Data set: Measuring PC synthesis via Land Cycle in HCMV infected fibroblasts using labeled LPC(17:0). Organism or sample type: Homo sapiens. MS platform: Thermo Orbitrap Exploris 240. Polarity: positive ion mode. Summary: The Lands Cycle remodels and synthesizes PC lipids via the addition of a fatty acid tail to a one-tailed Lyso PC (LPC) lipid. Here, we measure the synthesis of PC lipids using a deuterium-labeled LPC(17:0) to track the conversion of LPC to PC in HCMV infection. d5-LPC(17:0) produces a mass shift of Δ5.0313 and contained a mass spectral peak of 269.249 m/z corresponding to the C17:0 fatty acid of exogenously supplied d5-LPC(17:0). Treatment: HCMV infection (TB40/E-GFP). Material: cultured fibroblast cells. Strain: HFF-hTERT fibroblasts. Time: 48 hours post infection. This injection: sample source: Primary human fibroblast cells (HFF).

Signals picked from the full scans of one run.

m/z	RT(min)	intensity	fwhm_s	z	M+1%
905.514	6.31	6.3e4	6	-	-
421.329	6.31	6.0e4	6	-	-
804.611	6.31	5.7e4	16	-	-
893.514	6.32	1.2e5	7	1	55
835.532	6.32	1.1e5	7	1	43
1229.773	6.32	9.2e4	3	-	-
869.529	6.32	8.9e4	7	-	-
1251.755	6.32	8.7e4	3	1	69
507.365	6.33	3.8e5	15	1	39
881.514	6.33	2.7e5	4	1	43
599.503	6.33	1.6e5	5	1	60
859.533	6.33	1.2e5	3	1	72
864.574	6.33	1.1e5	7	1	48
800.579	6.33	1.0e5	29	-	-
504.426	6.33	7.2e4	11	-	-
611.503	6.33	6.9e4	6	-	-
560.515	6.33	6.2e4	3	-	-
342.272	6.33	5.8e4	13	-	-
876.558	6.35	2.9e5	4	1	53
1090.666	6.35	2.0e5	4	1	58
1072.656	6.35	1.3e5	4	1	53
1104.618	6.35	1.2e5	3	-	-
1050.673	6.35	1.1e5	4	-	-
1041.703	6.35	1.0e5	3	1	59
1062.633	6.35	8.0e4	4	-	-
903.496	6.35	7.9e4	5	1	71
771.514	6.36	4.6e5	5	1	55
1241.773	6.36	4.4e5	4	1	64
1263.755	6.36	3.7e5	4	1	77
749.532	6.36	2.1e5	4	1	56
1183.766	6.36	1.7e5	4	1	79
1205.748	6.36	1.2e5	7	-	-
1114.647	6.36	1.0e5	4	-	-
1258.799	6.36	9.9e4	4	1	82
1108.629	6.36	6.6e4	3	-	-
252.268	6.36	6.2e4	4	-	-
566.454	6.36	5.6e4	11	-	-
721.645	6.37	3.1e5	9	1	41
766.559	6.37	2.7e5	4	1	49
433.331	6.37	2.5e5	11	1	27
395.350	6.37	2.4e5	3	-	-
793.496	6.37	1.7e5	5	1	60
572.488	6.37	1.6e5	15	-	-
313.274	6.37	1.1e5	7	-	-
373.368	6.37	1.1e5	3	-	-
731.521	6.37	6.2e4	8	-	-
932.531	6.37	6.0e4	5	-	-
492.389	6.37	6.0e4	9	-	-
680.522	6.37	5.3e4	8	-	-
840.559	6.39	1.7e5	7	1	50
534.452	6.39	1.4e5	12	1	38
926.574	6.39	1.0e5	5	1	75
823.532	6.39	9.7e4	6	1	52
816.574	6.39	8.8e4	9	1	60
488.395	6.39	7.4e4	3	-	-
864.559	6.39	6.1e4	3	-	-
697.525	6.40	3.7e5	8	1	39
563.503	6.40	2.1e5	6	1	51
845.514	6.40	2.1e5	6	1	56
455.313	6.40	8.6e4	12	-	-
765.512	6.40	7.7e4	6	-	-
867.495	6.40	6.7e4	4	1	59
625.519	6.42	4.7e5	6	1	48
885.548	6.42	3.6e5	4	1	56
929.511	6.42	3.4e5	5	1	56
362.339	6.42	1.0e5	3	-	-
997.499	6.42	6.4e4	6	-	-
425.339	6.42	5.4e4	4	-	-
1195.767	6.43	1.2e5	4	1	53
421.365	6.44	1.5e5	4	-	-
273.091	6.44	1.2e5	6	-	-
578.499	6.44	1.2e5	4	-	-
881.482	6.44	7.3e4	3	-	-
494.404	6.44	6.3e4	4	-	-
775.548	6.46	5.2e5	6	1	59
819.511	6.46	4.7e5	5	1	50
757.537	6.46	2.0e5	8	1	44
759.514	6.46	1.9e5	3	-	-
608.609	6.46	9.1e4	4	-	-
437.360	6.46	8.6e4	3	-	-
737.532	6.46	7.7e4	8	-	-
399.383	6.46	7.6e4	4	-	-
876.667	6.46	6.7e4	5	-	-
781.497	6.46	6.2e4	7	-	-
704.514	6.46	6.1e4	7	-	-
955.485	6.46	5.4e4	4	-	-
589.519	6.47	3.7e5	8	1	43
871.529	6.47	3.6e5	8	1	52
750.564	6.47	2.0e5	7	-	-
840.574	6.47	1.4e5	16	1	52
893.511	6.47	1.3e5	8	-	-
492.426	6.47	1.3e5	26	-	-
845.529	6.47	1.0e5	5	-	-
887.499	6.47	1.0e5	6	1	85
804.575	6.47	5.7e4	13	-	-
366.373	6.48	6.1e5	6	1	20
866.574	6.48	4.3e5	7	1	52
1048.674	6.48	2.5e5	4	1	60
849.547	6.48	1.9e5	8	1	53
928.590	6.48	1.1e5	6	1	52
608.465	6.48	7.7e4	12	1	55
828.574	6.48	6.3e4	13	-	-
734.496	6.48	6.0e4	17	1	55
914.574	6.50	5.8e5	5	1	64
723.541	6.50	4.9e5	10	1	52
1026.692	6.50	3.8e5	4	1	52
919.530	6.50	3.4e5	5	1	58
1265.770	6.50	2.3e5	4	1	64
1243.788	6.50	2.3e5	6	1	65
637.519	6.50	2.2e5	5	-	-
801.552	6.50	1.8e5	3	1	34
738.564	6.50	1.6e5	8	-	-
941.511	6.50	1.5e5	3	1	47
898.553	6.50	7.8e4	3	-	-
1260.815	6.50	7.3e4	3	-	-
706.538	6.50	7.3e4	8	-	-
695.538	6.50	7.1e4	10	-	-
791.527	6.50	6.4e4	10	-	-
377.196	6.50	5.8e4	40	-	-
884.606	6.51	7.1e5	4	1	45
690.506	6.51	4.8e5	13	1	45
702.506	6.51	4.2e5	11	1	50
240.269	6.51	2.3e5	4	-	-
640.587	6.51	1.2e5	6	-	-
736.548	6.51	1.1e5	10	-	-
894.515	6.51	8.6e4	9	-	-
634.480	6.51	8.2e4	11	-	-
933.485	6.51	7.9e4	4	-	-
662.499	6.51	5.9e4	9	-	-
662.475	6.51	5.2e4	5	-	-
900.561	6.52	2.7e5	5	1	46
974.668	6.52	2.4e5	4	1	55
985.499	6.52	2.2e5	5	1	58
618.550	6.52	1.8e5	3	-	-
445.368	6.52	1.4e5	5	-	-
683.538	6.52	1.4e5	8	-	-
911.496	6.52	1.1e5	5	-	-
419.243	6.52	1.1e5	19	-	-
751.567	6.52	7.9e4	12	-	-
1002.490	6.52	7.4e4	5	-	-
662.512	6.52	5.5e4	15	-	-
521.367	6.52	5.3e4	25	-	-
763.547	6.54	5.1e5	5	1	47
463.378	6.54	2.4e5	4	1	33
924.268	6.54	1.5e5	3	1	87
921.528	6.54	1.2e5	6	-	-
979.482	6.54	1.1e5	4	1	49
536.504	6.54	9.4e4	6	-	-
700.488	6.54	8.0e4	12	-	-
520.421	6.54	7.6e4	6	-	-
1104.683	6.54	6.7e4	3	-	-
824.579	6.54	6.0e4	14	-	-
753.525	6.54	5.9e4	8	-	-
780.574	6.55	6.6e5	5	1	49
677.559	6.55	3.9e5	8	1	39
590.598	6.55	3.5e5	5	1	35
807.511	6.55	3.1e5	5	1	58
327.289	6.55	3.0e5	5	1	18
1255.788	6.55	1.7e5	4	1	63
745.537	6.55	1.7e5	4	1	44
1277.770	6.55	1.7e5	5	1	66
875.498	6.55	1.0e5	5	-	-
864.667	6.55	1.0e5	3	-	-
788.579	6.55	8.9e4	28	1	63
1086.671	6.55	8.6e4	3	-	-
842.589	6.55	6.0e4	17	-	-
883.530	6.57	4.6e5	4	1	50
708.553	6.57	8.1e4	7	-	-
835.545	6.57	7.3e4	3	-	-
802.499	6.57	6.1e4	4	-	-
846.531	6.57	5.8e4	14	-	-
854.574	6.58	7.4e5	5	1	55
837.547	6.58	5.3e5	5	1	40
878.574	6.58	5.0e5	4	1	59
601.519	6.58	3.8e5	5	1	44
881.511	6.58	2.9e5	5	1	50
823.545	6.58	2.3e5	5	1	56
818.590	6.58	2.2e5	6	1	62
861.550	6.58	2.0e5	4	1	42
905.511	6.58	1.4e5	4	1	72
830.590	6.58	7.3e4	6	-	-
938.668	6.58	7.1e4	3	-	-
365.305	6.58	6.8e4	7	-	-
639.534	6.59	3.2e5	4	1	48
548.504	6.59	2.7e5	4	1	27
899.563	6.59	2.2e5	4	-	-
469.365	6.59	2.0e5	4	-	-
943.527	6.59	1.7e5	5	1	59
528.404	6.59	1.2e5	11	1	35
760.512	6.59	8.9e4	16	-	-
679.448	6.59	8.0e4	3	-	-
401.279	6.59	7.9e4	5	-	-
464.264	6.59	7.5e4	55	-	-
921.545	6.61	5.5e5	5	1	49
711.540	6.61	4.0e5	8	1	44
741.551	6.61	1.4e5	7	1	52
610.577	6.61	8.2e4	7	-	-
730.528	6.61	6.8e4	7	-	-
779.528	6.61	5.6e4	5	-	-
562.519	6.62	2.1e5	4	1	33
